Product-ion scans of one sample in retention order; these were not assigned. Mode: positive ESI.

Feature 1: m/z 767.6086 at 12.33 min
322.1281 | 100
278.1373 | 72
164.0074 | 45
279.0926 | 37
603.5284 | 36
625.5216 | 36
353.1623 | 31
396.1968 | 31
101.0686 | 30
424.2761 | 29
250.1399 | 28
323.1283 | 28
239.0593 | 27
294.1408 | 26
251.1475 | 24
764.5064 | 22
304.1206 | 22
627.5228 | 19

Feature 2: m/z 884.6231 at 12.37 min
884.6213 | 100
297.0988 | 30
392.1765 | 17
283.0119 | 17
449.2317 | 17
294.2580 | 15
96.0877 | 14
116.1056 | 14
449.3185 | 14
217.1032 | 13
353.1482 | 13
391.2052 | 13
846.5551 | 13
118.0817 | 13
286.9992 | 13
298.0277 | 12
567.2784 | 12
78.8741 | 12

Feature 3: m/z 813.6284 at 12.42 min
184.0749 | 100
146.9789 | 41
279.0879 | 35
297.0971 | 32
185.0812 | 25
353.1588 | 25
811.6089 | 23
751.5071 | 21
810.6066 | 20
87.1010 | 19
391.2868 | 19
627.5313 | 18
358.9749 | 17
82.0700 | 17
524.3646 | 17
522.3665 | 16
787.8886 | 16
124.8678 | 15

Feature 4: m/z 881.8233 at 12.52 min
374.2235 | 100
392.2337 | 68
448.3083 | 62
375.2228 | 45
825.7482 | 28
226.9847 | 24
757.6883 | 23
393.2370 | 22
325.1422 | 22
878.7374 | 21
328.2069 | 20
302.2672 | 19
449.3081 | 19
162.0925 | 18
810.7354 | 17
392.3066 | 17
376.2438 | 16
307.1345 | 16

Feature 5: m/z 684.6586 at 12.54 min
239.0953 | 100
241.1125 | 72
295.1723 | 34
221.0792 | 30
560.5990 | 30
195.0957 | 24
177.0800 | 22
257.1128 | 18
186.1566 | 18
211.0976 | 18
242.1116 | 18
577.4783 | 17
178.9768 | 17
149.0858 | 16
169.1127 | 16
172.0476 | 16
197.1198 | 16
71.0857 | 16

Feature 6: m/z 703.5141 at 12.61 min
703.5128 | 100
184.0726 | 62
560.4962 | 24
591.3872 | 18
639.4953 | 17
659.1622 | 15
433.2342 | 14
104.1033 | 13
162.0464 | 13
634.5089 | 13
479.2696 | 13
169.0723 | 13
250.0082 | 12
75.9930 | 12
185.0747 | 12
233.0135 | 12
117.0844 | 11
137.1090 | 11

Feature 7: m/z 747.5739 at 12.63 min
747.5697 | 100
745.5618 | 51
184.0719 | 29
635.4420 | 14
604.5320 | 13
605.5482 | 10
97.0976 | 9
603.5388 | 9
97.0663 | 9
169.0876 | 8
744.8661 | 8
615.0145 | 8
179.0795 | 8
744.5689 | 8
242.0786 | 8
685.5311 | 8
155.1817 | 7
243.0850 | 7

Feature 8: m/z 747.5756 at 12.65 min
747.5759 | 100
745.5660 | 25
184.0724 | 13
633.4202 | 10
603.5416 | 10
521.3101 | 9
206.8931 | 8
605.6033 | 8
635.4440 | 7
523.3384 | 7
213.1066 | 7
241.0692 | 7
267.2633 | 6
605.5519 | 6
634.4462 | 6
179.0728 | 6
466.4311 | 6
124.0825 | 5

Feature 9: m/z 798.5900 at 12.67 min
798.5823 | 100
561.5048 | 30
560.5041 | 14
339.1548 | 12
253.7345 | 11
209.0833 | 9
461.2763 | 9
321.1687 | 9
124.0869 | 8
796.7222 | 8
184.0694 | 8
217.1124 | 8
257.1467 | 8
602.5812 | 8
147.1105 | 8
171.9957 | 8
626.5217 | 8
363.2352 | 8

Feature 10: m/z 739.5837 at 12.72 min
241.0718 | 100
169.0498 | 38
239.0528 | 38
575.5366 | 30
195.0645 | 28
161.8919 | 26
197.0796 | 25
223.0571 | 25
101.0710 | 23
184.0721 | 22
371.2108 | 22
257.2576 | 21
123.0413 | 21
157.1218 | 21
164.0094 | 20
169.9910 | 20
320.0609 | 20
186.1226 | 19

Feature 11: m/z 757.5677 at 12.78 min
184.0720 | 100
757.5759 | 27
703.5144 | 26
216.9274 | 21
560.4995 | 17
199.0844 | 16
210.0928 | 16
86.0924 | 15
325.2131 | 15
180.9091 | 15
253.1135 | 14
704.5110 | 14
302.0112 | 13
307.1457 | 13
551.5048 | 13
185.0750 | 13
146.9798 | 13
323.0658 | 13

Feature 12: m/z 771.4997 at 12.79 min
703.5132 | 100
704.5134 | 61
184.0733 | 27
195.0047 | 20
705.5132 | 17
606.5632 | 16
253.0679 | 15
769.6030 | 15
209.0842 | 13
630.5861 | 13
309.1414 | 13
162.9913 | 12
164.0143 | 12
591.4197 | 12
90.9720 | 11
225.0802 | 11
701.6169 | 11
124.9427 | 11

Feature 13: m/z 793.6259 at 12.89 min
348.1434 | 100
258.1477 | 57
181.0506 | 52
349.1432 | 52
789.5378 | 45
790.5481 | 34
404.2010 | 31
304.1537 | 30
663.4411 | 25
330.1298 | 24
789.6150 | 24
791.5511 | 23
286.1436 | 21
297.1002 | 21
422.2172 | 19
303.1433 | 19
302.8367 | 18
478.2832 | 16

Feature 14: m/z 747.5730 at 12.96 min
747.5775 | 100
184.0721 | 29
745.5571 | 29
84.0753 | 25
482.3227 | 21
633.4612 | 20
241.0706 | 19
606.5493 | 18
635.4453 | 18
688.6146 | 17
633.4219 | 15
605.5579 | 15
664.4473 | 14
83.0585 | 13
158.9661 | 13
607.5518 | 12
185.0733 | 12
94.0716 | 12

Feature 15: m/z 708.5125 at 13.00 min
607.3915 | 100
663.4565 | 92
551.3304 | 72
664.4584 | 58
495.2641 | 43
608.4013 | 40
552.3321 | 32
609.4008 | 25
665.4615 | 18
496.2705 | 17
705.5181 | 16
553.3285 | 15
708.5089 | 13
704.5150 | 12
607.3202 | 10
610.4055 | 10
462.2905 | 10
607.0557 | 8

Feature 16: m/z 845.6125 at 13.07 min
845.6133 | 100
297.0984 | 30
279.0854 | 25
298.1051 | 20
843.6478 | 18
186.1474 | 15
178.1232 | 13
788.5172 | 12
180.1118 | 12
313.1467 | 12
299.1023 | 11
662.5970 | 11
664.4763 | 10
181.1529 | 9
121.0738 | 9
180.0870 | 9
263.0872 | 9
241.1956 | 8

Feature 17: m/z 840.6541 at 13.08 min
297.0984 | 100
279.0862 | 89
298.1071 | 61
180.1119 | 52
178.1252 | 44
176.1151 | 38
179.0983 | 34
177.1109 | 32
175.0989 | 31
280.0941 | 30
179.1267 | 27
181.1143 | 26
409.2269 | 23
261.0928 | 19
207.1080 | 18
185.0662 | 17
253.8452 | 17
770.6165 | 17

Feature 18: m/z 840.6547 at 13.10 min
297.0969 | 100
279.0901 | 52
178.1233 | 25
176.1219 | 16
409.2259 | 16
177.1133 | 15
174.1091 | 15
299.0995 | 14
203.7848 | 14
298.0938 | 14
261.0745 | 13
180.1473 | 12
181.1099 | 12
651.4782 | 11
179.1194 | 10
697.4698 | 10
178.0968 | 9
225.0657 | 9

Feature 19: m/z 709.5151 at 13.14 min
607.3847 | 100
551.3335 | 83
495.2605 | 64
663.4536 | 63
664.4600 | 61
608.3936 | 46
665.4600 | 25
554.3426 | 25
552.3315 | 21
496.2720 | 19
164.0058 | 17
644.5336 | 17
553.3461 | 16
551.3886 | 15
322.1699 | 15
181.0457 | 15
101.0671 | 14
706.5577 | 14

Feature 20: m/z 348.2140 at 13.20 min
206.1398 | 100
248.1497 | 52
165.1099 | 42
189.1104 | 29
230.1372 | 28
207.1467 | 22
231.1344 | 19
268.0644 | 17
207.1235 | 14
124.0865 | 14
305.1523 | 13
290.1831 | 13
174.0996 | 13
190.0953 | 13
196.0971 | 13
148.0892 | 13
178.0912 | 12
166.0947 | 12

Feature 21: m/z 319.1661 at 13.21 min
319.1664 | 100
213.1108 | 46
237.1131 | 28
238.1139 | 27
261.1030 | 17
236.1046 | 17
144.0444 | 14
302.1333 | 14
278.1405 | 13
279.1494 | 12
259.1775 | 10
212.1053 | 10
214.1132 | 10
107.0547 | 10
199.0965 | 10
157.0815 | 9
164.0968 | 9
202.1302 | 9

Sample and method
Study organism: Homo sapiens
MS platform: maXis
Preparation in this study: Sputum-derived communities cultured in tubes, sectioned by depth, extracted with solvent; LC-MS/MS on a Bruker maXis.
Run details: treatment: tobramycin; material: sputum culture section
Dataset: 3D WinCF Tubes
